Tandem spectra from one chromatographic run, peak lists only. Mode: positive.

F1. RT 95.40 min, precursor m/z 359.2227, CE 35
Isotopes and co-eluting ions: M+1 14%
116.952;0.084,131.025;0.119,133.029;0.112,134.995;0.147,142.973;0.093,145.088;0.207,147.021;0.071,159.007;0.144,161.030;0.221,165.024;0.062,169.092;0.078,171.990;0.062,173.070;0.237,177.229;0.107,179.075;0.144,182.145;0.072,183.124;0.091,187.056;0.164,189.196;0.107,191.047;0.106,201.144;0.254,205.044;0.064,207.167;0.060,215.124;0.163,219.007;0.591,227.228;0.065,229.286;0.114,233.217;0.067,246.011;0.073,247.146;0.142,251.252;0.259,257.162;0.436,275.202;0.643,315.342;0.068,340.651;0.346,341.307;1.000

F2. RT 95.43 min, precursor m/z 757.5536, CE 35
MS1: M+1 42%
221.165;0.108,248.797;0.186,265.107;0.065,281.098;1.000,325.036;0.113,326.968;0.049,341.044;0.094,355.311;0.067,365.389;0.061,413.120;0.035,414.329;0.088,415.488;0.052,428.982;0.306,431.227;0.062,462.702;0.086,480.486;0.058,496.220;0.052,497.352;0.190,498.065;0.059,501.466;0.267,502.522;0.035,503.124;0.301,519.373;0.048,545.578;0.045,557.562;0.052,560.660;0.036,574.238;0.108,589.358;0.035,627.588;0.048,664.781;0.035,685.578;0.079,705.576;0.035,711.579;0.069,714.142;0.087,739.527;0.366,740.550;0.293

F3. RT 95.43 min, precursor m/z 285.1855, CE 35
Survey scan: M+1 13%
90.945;0.057,105.027;0.038,106.958;0.052,114.986;0.049,116.938;0.225,119.008;0.075,127.019;0.088,129.029;0.078,130.953;0.169,133.070;0.067,141.052;0.087,143.063;0.099,144.149;0.047,144.995;1.000,146.937;0.092,149.022;0.407,155.073;0.113,157.099;0.286,158.987;0.363,161.117;0.095,169.130;0.076,171.121;0.099,173.044;0.112,179.096;0.041,182.034;0.161,183.067;0.227,185.126;0.105,187.114;0.090,197.079;0.082,199.030;0.041,201.032;0.178,215.183;0.051,225.222;0.071,241.195;0.056,243.221;0.354,267.193;0.096

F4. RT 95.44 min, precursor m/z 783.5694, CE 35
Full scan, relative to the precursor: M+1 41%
337.223;0.157,371.163;0.172,381.172;0.117,439.191;0.455,501.920;0.269,503.600;0.381,505.353;0.454,508.432;0.191,509.423;0.209,514.330;0.339,523.430;0.547,539.859;0.191,540.675;0.228,543.210;0.209,558.612;0.154,588.651;0.153,600.190;0.116,613.406;0.172,615.393;0.199,643.664;0.663,681.728;0.302,700.505;0.228,703.466;0.227,715.566;0.172,725.216;0.155,741.071;0.321,747.352;0.209,748.664;0.602,765.654;0.699,766.457;1.000,768.951;0.227

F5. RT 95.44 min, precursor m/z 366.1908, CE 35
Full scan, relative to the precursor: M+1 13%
113.944;0.140,122.059;0.030,135.059;0.033,146.004;0.033,147.012;0.033,148.059;0.031,155.970;0.071,159.985;1.000,161.140;0.032,162.045;0.023,174.048;0.079,175.188;0.022,188.073;0.020,201.928;0.167,227.967;0.214,240.158;0.031,254.114;0.046,258.833;0.042,268.200;0.026,292.295;0.027,320.314;0.307,338.247;0.053,348.322;0.074

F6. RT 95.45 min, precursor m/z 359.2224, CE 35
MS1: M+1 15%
106.929;0.057,117.022;0.087,131.081;0.085,133.018;0.078,135.093;0.106,145.041;0.184,147.066;0.078,149.073;0.062,150.986;0.095,155.083;0.062,157.056;0.058,159.050;0.200,161.073;0.151,163.005;0.094,165.087;0.064,173.024;0.194,175.013;0.065,177.148;0.075,179.033;0.131,183.068;0.067,187.004;0.253,188.972;0.088,191.131;0.169,201.089;0.225,207.124;0.096,215.152;0.102,219.041;0.565,229.140;0.259,239.132;0.058,247.133;0.102,251.255;0.304,257.212;0.389,273.259;0.064,275.137;0.606,303.197;0.062,341.287;1.000

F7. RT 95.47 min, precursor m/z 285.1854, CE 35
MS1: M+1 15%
90.958;0.052,105.008;0.039,106.952;0.066,115.013;0.063,116.930;0.216,119.047;0.050,127.007;0.084,129.040;0.085,131.033;0.181,133.059;0.067,141.073;0.081,143.014;0.111,144.166;0.047,145.006;1.000,147.065;0.071,148.991;0.420,155.033;0.136,156.994;0.245,159.069;0.313,161.157;0.072,169.078;0.073,170.988;0.109,173.117;0.131,175.073;0.040,182.059;0.187,183.056;0.237,184.999;0.115,187.123;0.079,197.065;0.104,201.112;0.139,215.104;0.064,225.114;0.070,241.128;0.068,243.214;0.350,256.208;0.049,267.244;0.079

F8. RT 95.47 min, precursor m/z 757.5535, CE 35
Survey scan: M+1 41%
265.308;0.127,281.203;1.000,287.958;0.060,318.347;0.067,325.180;0.094,327.159;0.067,341.196;0.425,355.055;0.058,364.350;0.044,381.220;0.040,429.152;0.295,479.440;0.154,482.311;0.037,497.435;0.198,501.583;0.283,503.039;0.466,519.528;0.047,535.939;0.041,575.594;0.050,578.569;0.047,587.141;0.048,615.367;0.051,616.391;0.044,623.323;0.047,624.808;0.044,647.148;0.087,669.445;0.074,687.149;0.054,690.551;0.047,694.170;0.063,713.549;0.094,715.861;0.054,722.580;0.064,734.923;0.057,739.630;0.200,740.779;0.276

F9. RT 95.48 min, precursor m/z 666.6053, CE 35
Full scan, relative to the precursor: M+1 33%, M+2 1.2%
364.252;0.046,373.357;0.070,376.255;0.070,387.424;0.095,395.449;0.084,397.274;0.058,407.477;0.158,408.347;0.159,475.711;0.058,484.222;0.076,490.549;0.076,500.428;0.077,524.687;0.046,535.263;0.058,564.229;0.076,576.419;0.070,602.336;0.133,607.217;0.082,610.431;0.201,617.859;0.209,623.583;0.064,624.473;0.140,629.732;0.095,631.166;0.164,632.638;0.127,648.535;1.000

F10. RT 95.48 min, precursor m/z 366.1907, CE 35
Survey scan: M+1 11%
113.938;0.120,121.902;0.034,135.023;0.041,146.039;0.053,147.096;0.050,148.025;0.035,155.971;0.067,159.929;1.000,160.979;0.027,162.044;0.028,174.083;0.093,188.083;0.034,202.077;0.193,228.052;0.250,240.098;0.035,254.013;0.039,260.247;0.166,292.189;0.024,320.226;0.325,338.252;0.055,347.666;0.023,348.319;0.072

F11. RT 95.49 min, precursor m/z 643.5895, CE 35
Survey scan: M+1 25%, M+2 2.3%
214.954;0.133,222.982;0.434,239.178;0.196,311.073;0.336,319.016;0.155,361.346;0.196,372.101;0.229,379.409;0.100,389.477;0.169,401.329;0.237,409.320;0.264,439.478;0.131,446.025;0.128,481.061;0.100,485.271;0.142,489.049;0.087,498.572;0.141,528.430;0.156,531.222;0.102,545.089;0.101,548.391;0.141,553.283;0.268,567.960;0.114,570.141;0.185,583.538;0.269,601.199;0.169,602.787;0.114,605.685;0.224,606.917;0.101,616.025;0.184,625.187;1.000,626.610;0.155

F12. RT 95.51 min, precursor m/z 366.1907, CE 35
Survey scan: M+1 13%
113.976;0.133,116.998;0.020,122.023;0.034,134.087;0.031,135.042;0.026,146.044;0.057,147.017;0.057,147.966;0.056,155.959;0.075,158.012;0.029,159.884;1.000,161.075;0.021,162.082;0.030,174.084;0.084,181.982;0.026,186.095;0.029,191.048;0.021,194.112;0.021,202.023;0.187,228.075;0.241,232.197;0.025,254.113;0.036,259.223;0.056,260.244;0.173,268.209;0.021,272.220;0.023,282.244;0.023,320.282;0.289,338.315;0.086,348.347;0.063

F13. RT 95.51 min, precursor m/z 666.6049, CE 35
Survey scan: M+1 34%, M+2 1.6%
197.053;0.126,217.165;0.107,294.832;0.145,336.671;0.107,337.367;0.098,340.830;0.145,368.397;0.099,395.011;0.079,408.404;0.107,409.392;0.072,417.106;0.089,428.737;0.117,435.754;0.368,461.175;0.167,462.412;0.107,482.369;0.088,484.078;0.088,489.268;0.126,499.978;0.079,513.408;0.111,525.334;0.107,528.399;0.126,537.699;0.070,554.327;0.176,599.110;0.126,602.254;0.117,602.868;0.069,607.030;0.205,610.611;0.126,616.758;0.136,619.999;0.260,620.954;0.454,647.820;0.117,648.523;1.000,649.542;0.214,650.984;0.117

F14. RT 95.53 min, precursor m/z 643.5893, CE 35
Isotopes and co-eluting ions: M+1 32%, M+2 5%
201.987;0.079,254.197;0.061,266.994;0.116,303.013;0.073,355.123;0.141,363.341;0.152,372.276;0.115,405.309;0.061,431.420;0.061,432.463;0.103,445.222;0.073,446.001;0.061,472.132;0.078,479.271;0.079,486.951;0.067,496.411;0.073,531.623;0.140,545.027;0.067,562.534;0.115,568.590;0.126,569.242;0.075,582.117;0.085,583.450;0.172,588.581;0.090,595.744;0.067,596.784;0.097,604.457;0.097,605.607;0.061,607.400;0.204,612.437;0.073,623.128;0.072,624.411;0.127,625.477;1.000,626.465;0.127,627.398;0.207,634.061;0.096

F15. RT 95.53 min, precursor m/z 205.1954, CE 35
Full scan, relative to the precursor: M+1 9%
80.917;0.044,92.972;0.022,94.937;0.192,106.946;0.057,108.996;0.253,121.067;0.176,122.997;0.106,135.068;0.371,149.008;1.000,163.066;0.107,177.103;0.021

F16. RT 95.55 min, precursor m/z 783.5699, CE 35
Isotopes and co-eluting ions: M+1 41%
242.115;0.112,383.345;0.156,403.420;0.112,404.302;0.156,406.283;0.188,431.459;0.123,452.503;0.200,453.454;0.123,463.096;0.102,483.992;0.102,501.594;0.113,503.374;0.151,519.370;0.214,534.122;0.112,543.241;0.164,551.531;0.112,555.202;0.134,599.195;0.102,603.342;0.145,611.646;0.156,626.545;0.145,631.616;0.103,646.454;0.125,654.481;0.123,668.676;0.167,672.804;0.156,679.341;0.248,695.398;0.156,723.332;0.269,741.577;0.211,746.571;0.178,747.352;0.102,751.292;0.385,755.032;0.112,764.576;0.667,765.486;1.000

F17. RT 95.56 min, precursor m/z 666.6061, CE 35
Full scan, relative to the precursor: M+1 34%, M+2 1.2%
211.262;0.102,311.311;0.102,312.283;0.110,327.129;0.083,351.390;0.102,398.428;0.093,400.344;0.120,401.764;0.093,416.128;0.074,422.310;0.065,460.107;0.075,462.843;0.093,501.362;0.138,507.440;0.075,510.198;0.129,518.911;0.093,538.859;0.093,542.356;0.147,548.699;0.111,551.788;0.092,554.565;0.193,555.259;0.102,570.721;0.076,595.184;0.084,606.370;0.131,609.556;0.065,614.304;0.128,621.415;0.093,622.739;0.085,625.177;0.084,626.151;0.321,648.463;1.000,649.459;0.127,650.470;0.212

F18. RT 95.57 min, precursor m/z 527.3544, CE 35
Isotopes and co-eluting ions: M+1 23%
233.218;0.043,243.214;0.043,257.155;0.037,259.038;0.038,261.250;0.053,269.251;0.087,271.153;0.046,275.173;0.060,301.259;0.043,303.175;0.037,315.311;0.060,341.298;0.083,343.366;0.047,355.073;0.053,357.424;0.048,359.298;0.134,365.160;0.047,368.305;0.066,369.242;0.091,373.379;0.068,383.265;0.068,385.334;0.083,387.479;0.087,399.341;0.046,401.392;0.069,428.508;0.053,429.355;0.071,457.235;0.106,465.411;0.060,467.511;0.763,469.365;0.069,485.432;1.000,498.592;0.058,499.516;0.164,508.491;0.111,509.541;0.236

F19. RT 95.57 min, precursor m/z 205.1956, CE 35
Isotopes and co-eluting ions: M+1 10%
80.935;0.040,94.896;0.198,107.056;0.063,108.952;0.242,110.996;0.022,121.068;0.175,122.984;0.111,135.022;0.379,148.988;1.000,163.095;0.112,177.064;0.021

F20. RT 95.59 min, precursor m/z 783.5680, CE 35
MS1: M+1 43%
267.137;0.158,276.077;0.239,413.337;0.175,436.329;0.236,443.411;0.236,453.334;0.270,499.385;0.158,503.703;0.250,505.573;0.205,519.111;0.143,521.592;0.143,523.576;0.266,524.556;0.237,540.419;0.220,541.520;0.159,585.387;0.268,613.244;0.378,614.782;0.159,641.562;0.204,653.336;0.189,655.393;0.158,663.406;0.421,674.228;0.176,693.626;0.174,695.426;0.282,697.421;0.347,707.101;0.235,709.451;0.189,722.647;0.361,726.723;0.235,737.256;0.290,746.935;0.437,747.625;0.235,761.158;0.208,764.908;1.000,765.696;0.577

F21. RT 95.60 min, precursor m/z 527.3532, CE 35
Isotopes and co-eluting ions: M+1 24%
219.021;0.059,241.129;0.049,257.138;0.075,259.128;0.063,271.339;0.040,285.345;0.064,299.286;0.040,303.149;0.041,317.694;0.063,339.282;0.046,340.335;0.042,341.391;0.078,355.260;0.071,357.267;0.132,359.414;0.101,361.398;0.043,368.065;0.053,369.397;0.087,373.435;0.112,383.377;0.088,384.410;0.044,385.394;0.069,387.418;0.104,401.354;0.089,415.294;0.077,428.172;0.047,429.446;0.087,457.537;0.071,467.435;0.748,468.415;0.042,483.228;0.046,485.484;1.000,486.578;0.048,498.854;0.053,508.482;0.138,509.476;0.223

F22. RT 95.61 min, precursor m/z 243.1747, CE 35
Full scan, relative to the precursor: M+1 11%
76.917;0.024,80.909;0.052,91.028;0.048,92.968;0.093,94.986;0.022,105.004;0.030,106.930;0.304,116.998;0.057,119.037;0.029,120.970;0.038,128.941;0.050,131.001;0.188,133.038;0.071,141.083;0.049,143.036;0.025,144.152;0.022,144.958;0.336,147.002;0.050,149.155;0.023,155.124;0.051,158.964;1.000,161.084;0.093,169.082;0.054,173.078;0.200,175.171;0.024,183.197;0.026,187.002;0.047,199.028;0.022,201.191;0.034,215.182;0.053,225.144;0.136

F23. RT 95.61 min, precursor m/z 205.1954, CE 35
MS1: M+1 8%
80.961;0.041,94.973;0.186,106.948;0.060,108.958;0.244,120.980;0.160,123.059;0.095,135.094;0.353,149.088;1.000,163.079;0.104,177.111;0.020

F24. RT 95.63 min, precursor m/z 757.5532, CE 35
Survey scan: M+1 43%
309.154;0.090,413.346;0.101,415.199;0.167,427.418;0.090,436.426;0.110,453.264;0.112,455.219;0.100,459.479;0.109,463.321;0.148,472.348;0.102,479.306;0.089,489.556;0.168,497.346;0.366,501.561;0.470,525.221;0.099,545.560;0.119,575.247;0.128,576.425;0.148,600.082;0.255,609.618;0.090,615.645;0.099,640.564;0.181,673.276;0.109,675.216;0.128,682.271;0.099,689.547;0.139,706.694;0.099,711.386;0.109,713.624;0.168,715.209;0.197,721.711;0.137,723.529;0.130,724.739;0.139,730.434;0.090,738.668;1.000,739.831;0.479

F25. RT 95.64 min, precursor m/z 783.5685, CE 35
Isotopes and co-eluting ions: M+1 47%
305.341;0.166,319.246;0.092,373.196;0.181,405.426;0.384,408.495;0.187,424.358;0.102,432.203;0.090,440.091;0.091,475.662;0.091,493.431;0.108,504.493;0.099,505.138;0.260,521.348;0.189,524.912;0.081,529.738;0.143,532.533;0.224,554.414;0.135,559.128;0.196,567.424;0.136,573.072;0.108,579.470;0.178,582.315;0.144,613.474;0.092,630.555;0.108,636.164;0.152,641.714;0.161,681.589;0.135,684.727;0.108,721.649;0.224,728.563;0.082,737.476;0.152,746.725;0.099,763.085;0.082,764.352;0.437,765.453;1.000,766.196;0.135

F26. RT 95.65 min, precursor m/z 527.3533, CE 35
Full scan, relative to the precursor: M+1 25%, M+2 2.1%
243.255;0.045,255.127;0.044,257.001;0.054,259.142;0.044,269.085;0.031,283.185;0.047,285.193;0.088,289.307;0.033,299.159;0.038,327.222;0.037,341.333;0.063,343.305;0.037,347.332;0.045,355.353;0.069,357.370;0.056,359.230;0.085,365.307;0.032,368.415;0.032,369.271;0.049,373.273;0.095,375.458;0.036,383.427;0.100,385.395;0.057,395.375;0.031,401.324;0.152,428.464;0.065,429.378;0.086,441.315;0.034,457.482;0.059,467.515;0.603,485.356;1.000,486.290;0.038,498.693;0.080,499.576;0.146,508.470;0.067,509.542;0.271

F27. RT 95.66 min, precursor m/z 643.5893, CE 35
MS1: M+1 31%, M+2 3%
261.986;0.097,288.338;0.122,307.922;0.119,327.010;0.111,341.283;0.118,372.274;0.160,373.147;0.129,390.204;0.118,397.094;0.108,435.501;0.087,443.977;0.101,446.066;0.098,464.724;0.087,477.763;0.214,490.417;0.181,511.325;0.129,513.749;0.161,515.325;0.155,524.137;0.139,531.720;0.097,533.082;0.087,545.370;0.193,561.553;0.149,564.349;0.087,574.879;0.237,577.185;0.077,579.604;0.129,582.968;0.202,583.667;0.450,589.378;0.182,607.563;0.119,615.637;0.244,617.313;0.141,625.498;1.000,626.457;0.181,634.337;0.161

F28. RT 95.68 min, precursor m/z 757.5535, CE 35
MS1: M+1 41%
295.244;0.334,361.369;0.407,363.332;0.279,375.347;0.206,389.868;0.244,427.406;0.302,474.090;0.224,478.557;0.499,479.485;0.413,497.465;0.462,501.494;1.000,502.379;0.397,525.454;0.224,542.575;0.390,608.180;0.206,609.450;0.375,614.485;0.449,628.356;0.242,636.046;0.206,644.504;0.228,654.242;0.169,658.445;0.482,659.527;0.391,669.848;0.206,675.059;0.281,681.436;0.188,692.403;0.282,693.087;0.171,697.269;0.315,725.385;0.187,727.748;0.188,738.672;0.244,739.391;0.906,740.535;0.242,741.395;0.188,748.712;0.278

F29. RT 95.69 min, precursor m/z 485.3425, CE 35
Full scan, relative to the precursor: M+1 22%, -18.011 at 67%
233.235;0.061,245.162;0.111,247.007;0.081,256.985;0.056,259.214;0.142,261.079;0.055,263.154;0.067,287.339;0.080,297.316;0.060,299.319;0.085,301.702;0.050,305.214;0.087,317.358;0.128,323.335;0.067,327.301;0.052,329.267;0.077,333.276;0.052,335.321;0.058,341.324;0.087,344.361;0.056,344.992;0.065,347.156;0.073,357.324;0.072,359.296;0.455,373.298;0.177,386.411;0.173,387.376;0.336,400.328;0.083,401.484;0.150,403.468;0.122,425.406;0.138,429.431;0.093,439.328;0.113,455.333;0.093,457.373;0.829,467.438;1.000

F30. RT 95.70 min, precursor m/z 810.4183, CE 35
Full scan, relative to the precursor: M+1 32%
414.351;0.074,446.519;0.056,483.459;0.121,498.577;0.062,500.516;0.228,501.391;0.187,514.344;0.066,519.470;0.061,540.348;0.085,558.519;0.403,566.435;0.092,568.633;0.137,576.623;0.056,584.423;0.097,586.523;0.078,594.618;0.065,600.581;0.056,612.523;0.374,630.456;0.277,648.513;0.102,653.897;0.064,654.682;0.113,671.469;0.149,672.465;0.094,673.545;0.116,681.007;0.109,689.315;0.378,707.559;0.096,716.986;0.064,717.634;0.214,735.443;0.281,746.605;0.176,748.373;0.172,774.483;0.112,791.698;0.212,792.481;1.000

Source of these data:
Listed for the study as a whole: Petroselinum crispum, blank sample
Acquired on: LTQ-FT (Thermo Fisher Scientific)
This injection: treatment: cultivation shelf grown, 34S labeled; organism: Petroselinum crispum; cultivar: Paramount; tissue: root
Study: LC-MS analysis of parsley
Repository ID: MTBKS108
